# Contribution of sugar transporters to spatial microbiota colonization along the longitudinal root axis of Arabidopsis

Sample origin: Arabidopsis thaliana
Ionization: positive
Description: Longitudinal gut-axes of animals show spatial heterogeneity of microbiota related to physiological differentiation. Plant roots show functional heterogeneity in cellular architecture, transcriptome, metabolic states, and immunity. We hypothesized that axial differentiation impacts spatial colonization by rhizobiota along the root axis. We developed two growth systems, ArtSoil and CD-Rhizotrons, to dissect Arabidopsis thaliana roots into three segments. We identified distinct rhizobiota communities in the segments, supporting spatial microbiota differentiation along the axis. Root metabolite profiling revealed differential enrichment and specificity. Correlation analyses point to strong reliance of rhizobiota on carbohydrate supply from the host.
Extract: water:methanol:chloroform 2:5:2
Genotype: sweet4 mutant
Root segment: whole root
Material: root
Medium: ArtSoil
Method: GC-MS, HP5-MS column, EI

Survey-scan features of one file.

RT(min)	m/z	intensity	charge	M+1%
14.75	214.1	7.6e3	-	-
14.75	88.0	7.6e3	-	-
14.75	67.0	6.0e3	-	-
14.75	359.1	5.9e3	-	-
14.75	168.0	5.6e3	-	-
14.75	257.1	5.5e3	-	-
14.75	432.2	5.2e3	-	-
14.75	316.1	5.1e3	-	-
14.75	61.0	4.8e3	1	10
14.75	196.0	4.7e3	-	-
14.75	71.1	4.6e3	-	-
14.75	360.2	4.4e3	-	-
14.75	97.0	4.2e3	-	-
14.75	107.0	4.0e3	-	-
14.75	112.0	3.9e3	-	-
14.75	180.0	3.8e3	-	-
14.75	185.0	3.8e3	-	-
14.75	480.3	3.7e3	1	47
14.75	328.1	3.6e3	-	-
14.75	335.1	3.3e3	-	-
14.75	249.1	3.0e3	-	-
14.75	347.1	2.9e3	-	-
14.75	110.0	2.7e3	-	-
14.75	237.1	2.6e3	-	-
14.75	423.2	2.3e3	-	-
14.75	284.0	2.3e3	-	-
14.75	464.2	1.8e4	1	46
14.75	279.1	1.8e4	1	25
14.75	83.1	1.8e4	-	-
14.75	344.2	1.7e4	-	-
14.75	247.1	1.7e4	-	-
14.75	332.2	1.7e4	-	-
14.75	245.1	1.5e4	-	-
14.75	302.1	1.5e4	-	-
14.75	256.1	1.5e4	-	-
14.75	132.1	1.4e4	-	-
14.75	235.1	1.4e4	-	-
14.75	268.1	1.3e4	-	-
14.75	333.1	1.3e4	-	-
14.75	270.1	1.3e4	-	-
